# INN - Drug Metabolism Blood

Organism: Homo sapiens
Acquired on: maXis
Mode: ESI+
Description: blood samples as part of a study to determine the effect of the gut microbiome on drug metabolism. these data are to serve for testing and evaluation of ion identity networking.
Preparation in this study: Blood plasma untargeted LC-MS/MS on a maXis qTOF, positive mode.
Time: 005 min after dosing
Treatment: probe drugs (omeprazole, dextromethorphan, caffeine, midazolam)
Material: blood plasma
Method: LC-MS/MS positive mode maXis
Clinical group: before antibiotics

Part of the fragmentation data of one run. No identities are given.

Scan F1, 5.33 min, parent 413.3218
83.021 11
119.079 7
156.968 5
158.969 5
222.995 6
304.082 8
351.246 4
354.287 4
364.725 4
374.322 4
380.158 5
398.316 5
410.659 13
411.308 13
413.324 100

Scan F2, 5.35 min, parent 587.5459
99.010 5
133.061 3
139.113 4
233.153 4
287.136 4
299.137 6
336.935 3
346.190 2
358.795 3
379.143 3
399.207 3
411.322 4
413.786 2
419.813 4
421.896 3
441.280 3
443.348 4
452.854 3
471.450 5
472.923 3
478.357 3
492.408 3
503.092 3
504.975 4
505.268 3
508.402 2
534.317 4
543.317 5
544.328 3
550.240 3
557.997 3
566.369 5
573.073 3
585.419 8
585.454 7
587.549 100

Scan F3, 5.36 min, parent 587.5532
114.976 3
185.076 3
247.131 4
255.211 4
275.123 4
281.249 5
299.135 3
300.141 6
305.106 3
309.178 4
311.235 3
312.785 3
337.234 5
361.238 4
361.267 3
388.256 3
394.965 3
411.315 3
459.331 4
468.330 4
487.340 5
506.138 5
507.282 3
510.175 3
510.722 3
532.734 6
558.013 4
566.376 3
571.244 3
571.420 4
572.432 3
584.244 4
584.366 3
585.393 8
585.456 7
587.549 100

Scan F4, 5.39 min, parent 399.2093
95.086 9
100.078 10
143.030 9
167.062 8
178.115 8
179.149 6
184.887 15
203.906 8
242.852 14
283.262 9
289.075 7
300.126 6
315.149 7
346.982 8
363.176 9
366.999 11
377.268 9
379.305 25
380.284 8
381.318 10
397.267 8
397.323 13
399.212 100

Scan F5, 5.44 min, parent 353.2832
77.006 8
81.069 3
83.088 3
95.085 2
97.099 3
99.062 2
111.119 2
113.076 2
116.975 2
123.113 2
127.090 2
129.072 3
147.082 2
151.071 2
156.984 2
158.995 4
173.008 3
211.141 2
227.030 2
230.145 2
247.097 2
249.160 2
252.209 2
261.267 2
295.285 5
313.294 12
331.263 3
331.303 21
332.304 5
335.302 3
349.186 2
349.301 2
351.186 2
351.209 2
351.237 3
353.279 100

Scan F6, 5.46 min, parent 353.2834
77.005 12
95.017 6
96.922 7
97.105 7
109.094 9
113.026 6
113.078 8
127.096 6
147.079 6
159.122 9
163.113 6
177.006 11
179.180 12
180.136 8
220.176 9
237.205 5
245.005 6
255.213 9
257.088 5
295.282 7
299.301 6
305.208 6
313.289 35
331.302 100
335.282 6
336.274 6
337.310 18
349.174 5
349.309 12
349.336 15
350.316 8
351.077 7
351.204 5
351.259 17

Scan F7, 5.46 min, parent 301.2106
85.092 4
117.089 4
127.880 3
138.137 4
229.999 3
240.240 5
241.831 3
256.123 6
258.247 30
275.106 4
282.286 4
283.177 3
299.350 13
301.211 100

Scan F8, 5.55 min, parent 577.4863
98.065 18
123.116 22
137.095 12
147.116 25
165.126 25
173.119 12
181.162 24
222.233 16
229.150 22
232.814 12
236.182 13
252.199 19
261.223 13
279.230 18
314.133 12
349.342 16
375.311 16
377.259 14
381.294 26
402.358 12
405.371 13
420.362 16
421.377 22
445.383 19
447.340 14
539.376 16
541.455 25
542.461 17
557.395 16
558.445 22
559.479 29
562.499 16
575.386 17
575.469 23
575.525 13
577.491 100

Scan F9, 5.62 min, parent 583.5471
80.950 13
90.974 13
107.967 13
138.905 12
169.051 17
184.886 21
250.107 15
255.165 18
256.234 12
260.830 15
262.898 16
275.264 16
285.151 11
303.118 13
313.290 12
315.225 35
315.257 14
325.196 12
329.245 12
331.262 14
342.774 13
370.960 12
391.836 14
418.403 16
423.353 16
438.244 14
510.120 12
513.513 12
527.303 14
536.054 17
562.269 21
566.388 11
580.422 16
580.488 12
581.399 12
583.548 100

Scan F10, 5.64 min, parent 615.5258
80.948 22
135.115 19
148.827 23
159.084 22
177.989 22
230.925 21
254.820 20
263.245 20
291.910 22
295.230 26
299.254 37
335.219 23
337.227 35
338.240 16
351.250 16
361.234 28
420.724 20
434.293 16
467.885 21
475.347 20
490.210 22
492.329 17
499.387 17
504.846 16
550.323 17
554.364 20
559.522 23
571.270 20
571.472 31
572.642 16
573.497 23
577.483 29
578.342 20
579.366 54
601.392 24
613.436 100

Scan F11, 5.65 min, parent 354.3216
77.006 11
89.038 10
95.013 7
99.061 9
103.051 10
107.964 6
111.064 9
112.059 8
113.130 13
114.078 11
115.055 6
131.089 34
142.109 6
147.076 15
147.119 12
149.096 18
183.973 8
229.102 7
246.225 9
267.243 9
295.284 9
303.271 7
307.144 6
313.291 9
314.900 7
329.285 9
331.221 10
331.302 100
331.376 7
332.303 36
333.320 11
341.761 9
346.320 8
349.313 7
350.315 8
352.078 9

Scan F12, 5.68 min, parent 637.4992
248.086 5
289.004 4
305.245 6
324.213 5
347.258 4
355.249 8
358.197 6
361.233 5
378.884 5
385.215 7
399.041 6
400.111 6
403.323 6
417.769 5
421.091 6
438.343 5
455.673 4
493.240 6
576.163 5
578.144 5
590.000 5
593.007 5
599.480 5
600.317 4
601.232 6
603.364 5
604.323 5
606.285 4
614.381 5
615.459 4
618.374 6
634.478 13
635.148 4
635.320 5
635.478 20
637.502 100

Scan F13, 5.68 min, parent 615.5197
137.094 21
161.130 29
173.113 36
187.991 25
219.202 24
245.223 21
253.248 52
267.942 26
281.247 34
282.212 23
282.252 32
299.255 100
315.249 32
318.267 24
319.232 25
325.228 24
335.216 80
337.234 82
357.173 21
372.103 20
382.032 32
409.109 38
439.074 21
465.147 22
473.363 47
494.341 22
496.283 25
501.429 27
514.181 24
533.320 29
549.241 26
571.066 26
578.373 21
601.498 22
612.554 25
613.444 56

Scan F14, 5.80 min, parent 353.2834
77.004 12
79.022 3
89.040 3
111.061 4
113.081 8
117.068 4
129.069 4
131.090 6
209.186 3
213.161 2
230.143 2
231.175 4
239.112 2
241.201 2
276.075 3
285.015 4
289.359 3
295.285 6
305.874 3
309.084 3
313.288 8
314.789 2
315.269 2
331.306 9
332.029 3
332.301 2
338.346 2
349.306 3
350.312 2
351.142 3
351.255 2
353.283 100

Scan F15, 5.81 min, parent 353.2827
75.025 4
111.063 4
112.058 6
113.131 4
123.038 3
125.137 4
131.086 15
155.127 4
181.081 4
197.113 4
201.173 3
205.105 3
261.223 4
293.133 3
305.239 4
313.292 12
331.300 11
332.305 9
333.099 3
349.302 6
351.216 10
351.248 15
353.282 100

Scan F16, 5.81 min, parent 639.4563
82.945 2
123.081 2
133.082 2
137.004 2
140.066 2
153.001 2
216.929 3
222.116 2
237.098 3
246.082 2
278.062 2
283.259 4
295.124 2
299.136 2
307.102 2
321.155 2
325.049 2
353.281 2
354.292 2
355.129 2
357.202 2
359.213 16
361.232 5
391.222 3
399.014 3
435.282 2
536.128 3
578.465 2
605.251 4
636.462 4
637.109 2
637.330 2
637.375 3
637.406 3
637.498 13
639.457 100

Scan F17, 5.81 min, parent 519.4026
132.969 3
162.089 2
207.172 5
209.153 3
235.946 3
237.145 5
239.162 100
240.167 6
241.092 2
247.197 3
258.164 3
263.090 2
265.104 3
281.292 4
286.035 2
287.232 3
303.147 3
303.226 25
304.227 6
305.238 3
322.244 2
341.184 3
375.421 4
392.206 3
419.395 2
438.050 4
452.059 4
477.321 2
494.489 3
516.383 3
517.306 2
517.388 13
519.400 71

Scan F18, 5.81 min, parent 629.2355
85.062 3
133.100 5
147.120 3
153.126 3
235.106 4
267.144 3
299.050 4
309.090 4
309.973 4
331.101 100
331.140 4
332.101 7
333.105 7
343.067 4
343.101 25
344.115 5
346.006 4
355.070 14
366.216 4
371.105 12
371.172 3
372.101 7
373.188 3
393.183 4
423.267 4
449.308 3
471.374 3
563.112 3
569.471 4
571.432 3
595.432 3
625.528 4
627.309 3
627.405 7
627.470 10
629.234 42

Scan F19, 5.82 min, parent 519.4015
111.119 6
181.056 4
207.170 4
221.145 3
237.142 10
239.162 82
240.165 6
241.163 4
253.135 4
255.225 3
259.028 5
264.861 6
284.821 4
294.216 5
295.236 3
303.191 3
303.231 17
304.232 7
324.772 3
371.257 3
385.346 3
389.299 3
405.365 3
421.285 3
445.410 5
450.460 5
458.127 4
481.343 4
486.382 3
493.135 3
498.360 3
503.408 6
513.998 3
517.317 4
517.387 14
519.402 100

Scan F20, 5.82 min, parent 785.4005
123.086 13
157.031 17
160.975 11
173.914 10
184.072 10
197.075 10
206.902 12
208.956 8
225.067 10
233.112 10
294.944 8
338.250 13
340.247 10
352.964 10
374.266 9
375.088 9
430.691 9
462.304 16
483.285 9
497.394 9
547.283 9
563.275 9
617.481 100
618.473 24
619.486 24
647.342 9
662.466 10
671.394 11
688.583 9
715.116 11
748.436 9
781.488 11
782.551 9
783.164 18
783.351 16
783.772 9

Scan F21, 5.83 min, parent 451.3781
82.950 5
111.129 5
136.047 3
153.062 7
153.126 5
166.122 5
199.063 6
209.077 5
251.271 5
270.314 4
279.227 5
306.836 3
319.232 6
321.139 3
337.228 4
341.248 11
374.001 4
399.199 3
405.363 5
408.420 4
409.064 4
409.254 6
418.375 5
432.305 6
435.377 5
436.403 4
449.356 10
451.377 100

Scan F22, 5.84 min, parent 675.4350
88.043 8
213.265 8
215.128 6
237.113 6
335.154 6
347.134 6
349.160 5
359.213 8
360.213 7
361.237 14
376.177 5
427.240 5
436.112 6
459.200 7
518.091 5
526.217 7
533.053 6
557.159 4
611.247 5
617.139 7
617.185 5
617.482 6
628.414 7
633.386 6
636.419 8
639.317 9
639.458 100
640.466 42
641.188 7
642.506 6
643.324 8
671.404 7
672.462 7
673.303 7
673.470 7
673.544 6

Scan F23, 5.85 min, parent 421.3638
90.979 10
158.977 13
160.988 8
173.008 9
178.164 7
184.887 12
191.018 10
198.999 7
223.094 11
240.847 9
241.265 11
254.823 12
281.107 8
282.309 9
305.109 11
307.177 12
321.141 10
323.143 9
338.083 10
338.893 9
341.195 16
343.202 8
359.210 32
360.212 11
361.185 26
361.220 10
362.366 7
375.187 13
377.225 9
379.213 10
383.230 7
390.950 7
395.238 20
419.306 11
419.343 24
421.361 100

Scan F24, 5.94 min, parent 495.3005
80.948 4
153.027 5
171.008 9
190.944 5
255.213 6
271.116 17
273.796 7
279.085 4
308.200 6
341.301 7
363.783 8
389.947 8
409.789 6
433.417 13
441.337 6
441.806 5
452.454 5
460.370 4
460.410 7
487.812 4
489.807 19
493.219 4
493.310 6
495.295 100

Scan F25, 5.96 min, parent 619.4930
225.932 1
227.924 2
246.916 1
247.931 1
254.921 1
269.948 1
274.933 1
287.949 1
288.931 1
289.943 1
290.920 1
292.921 2
311.949 1
331.957 2
332.936 1
337.233 3
338.235 1
339.249 23
340.253 3
341.254 1
351.959 2
393.969 1
396.956 1
413.979 4
415.969 1
455.992 1
457.980 1
475.994 2
477.988 5
540.004 7
541.030 1
558.015 3
571.010 1
616.236 1
617.476 31
619.491 100

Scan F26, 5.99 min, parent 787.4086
229.106 7
339.194 5
344.220 5
373.892 4
403.965 4
417.367 5
443.332 4
508.761 4
511.986 4
532.189 6
546.648 4
552.132 5
572.762 6
587.541 5
592.203 4
606.684 5
617.471 12
617.893 4
619.486 100
620.499 50
620.972 5
621.446 5
621.499 7
634.407 5
643.551 5
646.441 4
663.442 6
677.890 4
693.222 5
724.397 7
728.066 5
732.664 4
735.103 6
741.324 7
750.868 4
784.467 5

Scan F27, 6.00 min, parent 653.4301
162.996 12
172.982 11
177.127 10
216.919 10
263.242 12
277.031 10
281.247 22
302.829 11
309.112 10
309.198 12
309.311 13
323.035 11
330.878 10
355.176 13
371.181 18
372.161 12
373.186 45
388.463 12
388.745 11
389.185 21
391.199 100
392.204 18
393.126 12
393.195 60
394.193 12
425.157 11
453.733 11
483.261 15
485.354 13
488.149 12
491.360 11
565.282 11
596.412 10
607.292 13
621.454 31
653.429 51

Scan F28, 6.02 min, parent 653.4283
105.070 9
149.130 12
173.011 9
198.998 11
256.832 17
281.241 13
282.287 9
299.249 14
304.080 9
343.132 12
360.315 10
371.156 10
373.142 15
373.185 23
375.186 15
376.176 12
383.228 9
389.175 12
391.201 100
392.217 11
393.196 33
394.203 26
414.213 9
415.009 13
474.721 9
479.363 9
489.374 11
528.641 10
550.121 12
579.511 12
593.401 10
610.221 12
621.980 9
650.364 9
650.490 13
653.430 30

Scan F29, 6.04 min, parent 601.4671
80.947 9
137.093 10
150.134 9
162.909 9
172.102 9
178.999 9
248.860 8
254.822 7
262.809 9
265.192 9
287.160 8
292.932 9
303.308 10
315.820 10
321.242 9
323.219 9
377.372 8
383.344 10
395.662 9
420.386 7
423.743 7
424.894 9
434.752 9
435.273 9
455.362 10
469.342 10
516.741 9
527.307 8
562.477 19
564.231 8
580.484 10
581.516 9
598.448 19
598.604 14
599.466 55
601.468 100

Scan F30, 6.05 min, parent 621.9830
225.929 3
227.922 5
229.922 4
248.982 4
331.956 7
339.250 24
340.254 5
413.976 5
475.995 6
477.988 9
540.004 25
541.010 3
558.016 8
619.490 100
620.411 4

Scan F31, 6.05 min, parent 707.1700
101.059 3
191.901 1
211.015 1
248.909 2
266.997 1
267.999 1
278.091 1
281.048 2
284.067 1
287.013 1
299.066 2
323.115 2
341.032 3
355.068 3
356.080 3
357.039 2
357.067 3
358.993 1
360.040 2
372.100 5
372.713 1
373.092 2
374.075 1
375.110 1
431.083 2
432.093 3
446.107 2
447.112 3
562.687 1
641.389 1
644.002 1
647.462 2
687.293 1
691.361 2
695.974 1
707.168 100

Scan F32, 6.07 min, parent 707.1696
99.110 1
114.070 1
207.035 1
223.065 1
225.060 2
239.113 1
282.052 1
297.076 1
299.061 1
300.060 3
301.063 1
341.015 1
355.070 2
356.069 2
357.067 4
358.066 2
359.031 1
359.073 1
362.043 1
371.103 2
372.098 2
373.098 4
374.095 2
375.097 2
429.096 1
431.089 1
432.097 1
445.121 1
446.119 2
447.115 2
450.081 1
519.137 1
621.494 1
639.241 1
669.183 1
707.170 100

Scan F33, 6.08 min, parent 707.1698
80.948 1
223.057 2
224.066 2
225.060 1
226.052 1
231.191 1
266.996 1
268.000 2
298.085 2
299.066 2
326.274 1
339.144 1
355.065 3
356.065 1
357.070 2
360.025 2
371.107 1
372.115 1
373.101 6
374.113 2
387.174 1
391.330 1
399.284 1
425.971 1
429.084 2
431.084 3
432.096 2
447.128 3
448.109 1
587.572 1
589.383 1
591.416 2
633.420 1
647.581 1
693.325 1
707.170 100

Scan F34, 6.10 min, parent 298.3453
83.084 6
123.109 9
133.091 8
166.128 11
193.167 7
195.240 8
233.955 4
235.898 6
247.025 6
281.242 8
282.281 11
298.345 100

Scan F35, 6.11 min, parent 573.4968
97.099 10
107.966 19
125.133 10
148.933 9
245.148 7
249.222 8
260.819 9
261.258 9
263.196 9
270.242 11
274.879 9
278.172 5
278.885 12
280.237 11
319.147 8
336.860 9
342.784 7
375.282 6
405.365 7
432.703 11
437.206 8
447.370 5
457.354 5
467.763 12
477.388 8
510.406 6
532.998 9
541.455 6
548.087 8
548.996 14
557.467 9
559.465 12
570.379 6
571.439 14
571.495 8
573.497 100

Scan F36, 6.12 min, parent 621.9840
267.939 7
292.916 5
331.950 8
337.238 5
339.251 29
340.257 9
351.960 8
393.973 17
413.968 8
415.963 5
475.996 8
477.988 11
540.008 32
541.012 7
558.013 13
561.524 5
619.493 100

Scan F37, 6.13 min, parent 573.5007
90.972 8
183.955 5
195.044 9
206.100 7
214.166 10
228.869 6
237.234 10
263.185 6
278.235 6
370.223 8
375.968 6
378.801 6
389.384 7
399.107 8
403.359 5
404.743 5
409.760 4
419.753 5
422.717 4
427.348 4
457.255 6
457.334 5
458.296 4
458.367 6
461.321 5
484.421 9
533.478 10
541.463 4
542.479 7
554.382 7
558.444 8
559.452 10
571.374 5
571.423 15
571.473 8
573.499 100

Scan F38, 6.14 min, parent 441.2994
80.948 12
107.955 5
137.132 10
162.964 6
184.101 13
198.141 9
240.159 8
251.128 7
265.105 12
266.049 9
297.144 8
313.787 9
315.958 7
325.260 7
333.272 7
375.742 11
381.329 7
399.201 7
405.360 9
419.971 11
422.362 9
439.227 5
439.274 9
441.294 100

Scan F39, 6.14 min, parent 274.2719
143.078 12
218.910 6
255.251 9
274.273 100

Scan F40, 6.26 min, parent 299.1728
92.960 96
162.901 100
184.844 100
253.185 88
257.157 76
282.274 68
283.029 84
